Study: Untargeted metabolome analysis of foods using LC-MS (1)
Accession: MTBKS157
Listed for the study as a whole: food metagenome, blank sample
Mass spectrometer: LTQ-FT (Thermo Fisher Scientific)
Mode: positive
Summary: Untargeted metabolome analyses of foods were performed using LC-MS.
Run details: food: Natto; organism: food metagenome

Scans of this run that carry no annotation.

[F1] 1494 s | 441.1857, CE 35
mass/charge	int
185.8934	60
244.2700	32
276.1213	1000
409.7215	37
422.3977	184
423.2548	206
432.1345	56
432.9879	52

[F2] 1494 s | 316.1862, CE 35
mass/charge	int
171.1443	50
183.1216	189
199.0991	236
203.0688	1000
211.0189	953
215.1777	89
229.1436	70
298.1826	760
299.2029	53
306.8090	65
307.7237	44

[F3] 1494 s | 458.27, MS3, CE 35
mass/charge	int
227.1916	30
241.0928	108
269.2707	94
286.2125	158
326.1193	47
343.2477	235
344.2250	32
360.2433	314
369.3162	267
386.2794	954
399.3296	106
414.1165	34
423.2144	36
424.1978	37
440.2743	68
441.3216	1000

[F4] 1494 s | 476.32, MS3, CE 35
mass/charge	int
156.9386	34
241.1589	85
269.1353	65
286.2451	67
315.2727	34
325.2719	35
326.2892	83
343.2300	141
344.1724	81
361.2906	232
417.1749	78
441.1961	89
458.3268	255
459.2807	1000

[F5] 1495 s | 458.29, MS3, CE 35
mass/charge	int
156.9981	31
241.1861	37
269.2097	67
286.1705	113
326.2387	83
343.3087	183
344.3021	50
360.3639	300
369.2108	191
370.2252	34
386.2877	966
387.3100	79
399.3459	66
423.1440	44
440.2918	84
441.2718	1000
442.2537	100

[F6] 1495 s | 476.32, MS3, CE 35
mass/charge	int
227.1204	47
241.2000	82
269.1710	70
286.1328	92
325.1979	32
326.3065	95
343.2206	75
344.2793	73
361.2452	275
417.2546	39
441.2773	82
458.3128	237
459.2805	1000
460.3023	159

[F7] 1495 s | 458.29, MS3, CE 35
mass/charge	int
157.0183	46
241.1428	57
269.2899	69
286.2964	216
343.2201	267
360.2768	223
369.3232	249
380.1230	30
386.3191	930
399.3357	55
413.3510	31
440.2182	92
441.2788	1000

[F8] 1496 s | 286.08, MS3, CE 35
mass/charge	int
227.1517	129
251.2503	48
254.2650	49
263.1786	478
268.2878	93
269.1831	44
270.2008	57
272.1924	347
277.1450	1000
277.7837	60

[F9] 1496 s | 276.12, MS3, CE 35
mass/charge	int
127.3616	197
137.8921	354
149.1815	316
167.8325	1000
186.0102	737

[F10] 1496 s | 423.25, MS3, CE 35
mass/charge	int
135.9771	54
180.9724	41
209.4550	41
248.3284	146
267.2668	45
283.0295	108
289.3593	42
302.2007	171
321.3004	82
325.5887	46
336.1982	153
341.5041	85
350.4962	68
363.3973	41
364.2766	47
377.1393	863
378.2631	70
387.4825	131
388.3720	67
395.3119	48
405.2430	1000
415.1324	66

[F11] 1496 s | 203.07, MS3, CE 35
mass/charge	int
69.8778	1000
116.0456	87
185.0602	482

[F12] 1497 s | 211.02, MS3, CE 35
mass/charge	int
126.0379	61
143.0266	30
167.1416	39
183.0655	1000

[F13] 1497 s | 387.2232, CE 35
mass/charge	int
217.0831	1000
369.2278	168
377.9757	37

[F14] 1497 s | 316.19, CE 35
mass/charge	int
154.9708	30
171.1210	76
183.1336	169
185.0924	41
199.0619	438
203.1079	1000
211.1205	944
215.1194	179
229.1775	64
272.1758	66
298.1947	858
299.1320	65

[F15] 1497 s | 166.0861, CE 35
mass/charge	int
119.9840	1000
148.9862	91

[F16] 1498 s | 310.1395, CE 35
mass/charge	int
205.1069	241
292.1425	1000

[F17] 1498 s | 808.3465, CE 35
mass/charge	int
373.3220	207
430.1845	213
509.3356	71
526.2610	62
527.2061	54
544.3390	308
581.1686	46
609.3129	46
625.7563	46
626.3843	156
627.3235	50
643.4189	191
644.4515	268
645.4158	55
661.3873	282
755.4327	89
756.3813	80
772.3172	116
773.4109	221
774.4584	50
790.3015	1000
791.4019	785

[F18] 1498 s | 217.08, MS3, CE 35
mass/charge	int
69.9793	686
116.0557	128
119.9943	65
199.1193	1000

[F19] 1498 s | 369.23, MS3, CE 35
mass/charge	int
199.0100	1000
351.3336	37

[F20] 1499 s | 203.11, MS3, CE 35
mass/charge	int
69.9560	1000
115.9136	261
185.0131	738

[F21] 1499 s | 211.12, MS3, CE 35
mass/charge	int
125.9803	41
183.1005	1000

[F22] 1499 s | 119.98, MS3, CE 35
mass/charge	int
79.0902	126
91.3286	152
93.1973	477
102.9692	1000

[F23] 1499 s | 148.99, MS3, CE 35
mass/charge	int
130.9633	1000

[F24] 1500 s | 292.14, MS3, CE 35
mass/charge	int
115.9725	54
119.9911	46
144.9440	1000
247.1487	123
263.1164	66

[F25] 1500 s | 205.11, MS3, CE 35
mass/charge	int
119.9698	203
177.0512	1000

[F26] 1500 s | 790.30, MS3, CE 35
mass/charge	int
335.4086	90
356.3417	64
363.1600	131
373.2899	543
430.2933	258
491.3384	238
509.2123	268
515.3912	119
609.1747	67
626.3131	103
637.5071	268
638.7025	59
643.3724	652
644.4876	90
655.5687	124
746.3702	201
753.7147	70
755.3006	163
756.4388	121
771.2513	254
772.3372	878
773.3762	1000

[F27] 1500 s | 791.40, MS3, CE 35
mass/charge	int
251.9742	81
269.0828	73
380.2671	61
430.2509	41
492.1465	51
509.4788	51
525.9842	104
557.3602	98
581.0862	88
583.5529	42
592.5076	63
599.3053	113
609.3326	58
611.2659	85
626.3295	76
628.3508	95
644.3702	200
647.8178	35
755.5183	187
756.3204	188
773.3806	1000
774.3692	182

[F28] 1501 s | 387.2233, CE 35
mass/charge	int
217.0586	1000
369.1557	134

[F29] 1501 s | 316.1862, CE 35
mass/charge	int
154.8224	45
171.0492	84
183.0912	205
199.0640	625
203.0386	998
211.0638	1000
215.1259	312
229.1714	85
272.1126	112
298.1249	877
299.1462	69
307.2119	47
309.6961	37

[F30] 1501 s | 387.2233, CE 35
mass/charge	int
217.0701	1000
218.0703	983
270.3340	56
313.1318	31
356.3548	48
370.0841	454
371.2887	56
379.0505	140
379.8224	60

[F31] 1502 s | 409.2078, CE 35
mass/charge	int
249.1632	146
262.0249	35
277.1081	1000
391.1184	61
392.1909	33

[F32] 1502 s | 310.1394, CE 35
mass/charge	int
182.0648	36
205.0776	195
292.1496	1000

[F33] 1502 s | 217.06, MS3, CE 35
mass/charge	int
69.8975	517
115.9695	114
171.1021	36
199.0719	1000

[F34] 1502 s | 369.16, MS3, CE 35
mass/charge	int
199.0639	1000
352.2335	42

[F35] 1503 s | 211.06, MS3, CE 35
mass/charge	int
125.8096	67
155.0473	51
183.1219	1000

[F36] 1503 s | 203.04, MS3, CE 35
mass/charge	int
70.0002	1000
116.0841	157
174.6903	35
185.0658	739

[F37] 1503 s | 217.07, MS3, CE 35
mass/charge	int
69.8653	650
116.2120	90
129.9432	111
188.5440	54
199.0995	1000

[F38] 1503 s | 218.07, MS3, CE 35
mass/charge	int
69.9435	269
71.0055	279
115.9510	80
119.8792	48
198.9811	51
200.0532	1000

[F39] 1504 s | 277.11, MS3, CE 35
mass/charge	int
249.1522	1000

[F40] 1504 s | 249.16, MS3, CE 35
mass/charge	int
135.9467	1000

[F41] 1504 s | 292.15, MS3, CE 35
mass/charge	int
115.8576	43
120.0058	77
145.0522	1000
246.2729	32
247.2458	179
274.1332	40

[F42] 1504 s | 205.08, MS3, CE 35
mass/charge	int
119.9947	489
132.1621	88
176.9819	1000

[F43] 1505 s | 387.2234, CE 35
mass/charge	int
217.0589	1000
369.2034	139

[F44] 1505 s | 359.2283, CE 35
mass/charge	int
130.0190	219
146.9363	1000
161.0423	157
171.1372	117
198.9724	773
211.0681	78
213.1083	52
227.0790	47
245.1596	140
260.1967	56
270.0966	321
315.8495	31
341.1762	181

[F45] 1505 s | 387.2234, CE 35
mass/charge	int
217.0468	1000
218.1845	969
270.1781	58
288.2263	82
370.2206	596
371.3578	118
378.9435	172
379.8051	54

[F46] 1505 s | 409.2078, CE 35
mass/charge	int
249.1007	149
262.1227	30
277.0518	1000
391.2788	50

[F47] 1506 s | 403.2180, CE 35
mass/charge	int
161.0668	44
215.1802	141
218.9818	35
243.0445	1000
290.2369	55
314.1757	492
385.1311	173
386.2141	30

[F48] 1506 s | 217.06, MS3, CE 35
mass/charge	int
69.9803	491
116.0130	88
199.0978	1000

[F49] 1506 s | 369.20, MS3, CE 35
mass/charge	int
199.0854	1000
341.3399	35

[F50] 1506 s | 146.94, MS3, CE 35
mass/charge	int
100.8352	32
130.0124	1000

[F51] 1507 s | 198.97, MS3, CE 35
mass/charge	int
171.0858	1000

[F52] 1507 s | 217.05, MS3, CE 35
mass/charge	int
69.8541	321
119.8129	33
199.0169	1000

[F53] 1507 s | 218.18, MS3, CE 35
mass/charge	int
69.9158	197
70.9593	235
117.0695	52
200.0828	1000

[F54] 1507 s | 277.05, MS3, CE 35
mass/charge	int
249.1280	1000

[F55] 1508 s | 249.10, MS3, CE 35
mass/charge	int
85.9850	112
135.9129	1000
220.6930	71

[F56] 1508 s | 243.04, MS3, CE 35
mass/charge	int
86.0170	39
197.1424	45
215.1446	1000

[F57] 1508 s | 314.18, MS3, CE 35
mass/charge	int
185.1147	151
243.0730	1000
269.1678	44
296.2692	74

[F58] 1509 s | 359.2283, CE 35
mass/charge	int
129.0861	35
129.9503	168
146.9319	808
161.0673	194
171.0791	179
198.9916	1000
213.0059	80
245.0858	37
260.2986	59
270.0664	538
335.3251	42
341.1370	130
342.2374	44
350.0278	102

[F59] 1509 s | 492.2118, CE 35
mass/charge	int
147.0301	117
215.0151	65
252.1292	91
270.0368	308
278.1106	319
300.0536	122
318.1310	342
328.0438	387
329.0815	82
345.1163	153
346.1771	1000
356.8394	127
375.1721	141
381.1733	49
393.1680	336
407.3310	76
429.3132	143
456.3011	297
457.2239	124
474.3287	715
475.1835	174
483.3807	154

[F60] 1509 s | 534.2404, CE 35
mass/charge	int
217.0530	39
245.0497	83
298.1878	58
315.1931	80
346.2396	198
364.1667	294
369.1524	114
387.1912	112
397.1843	122
415.1868	660
444.2562	61
498.3555	62
516.2095	1000

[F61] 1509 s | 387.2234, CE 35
mass/charge	int
156.9650	49
210.9516	55
217.0544	1000
218.1851	717
225.2640	86
241.1295	33
242.2637	86
253.1194	38
255.1330	40
270.2392	213
271.2069	91
273.7757	42
288.2517	321
289.2798	55
313.2085	38
338.2184	43
351.3112	33
369.3336	139
370.2735	816
371.2192	245
379.0030	556
379.7794	54

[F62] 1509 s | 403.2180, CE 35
mass/charge	int
161.0798	59
185.0509	44
201.1308	81
215.0794	120
219.0443	122
243.0468	1000
272.1441	96
290.1954	62
314.1662	617
385.0740	223
386.2708	54
393.7282	77
394.4272	32

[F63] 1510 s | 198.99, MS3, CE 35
mass/charge	int
171.1377	1000
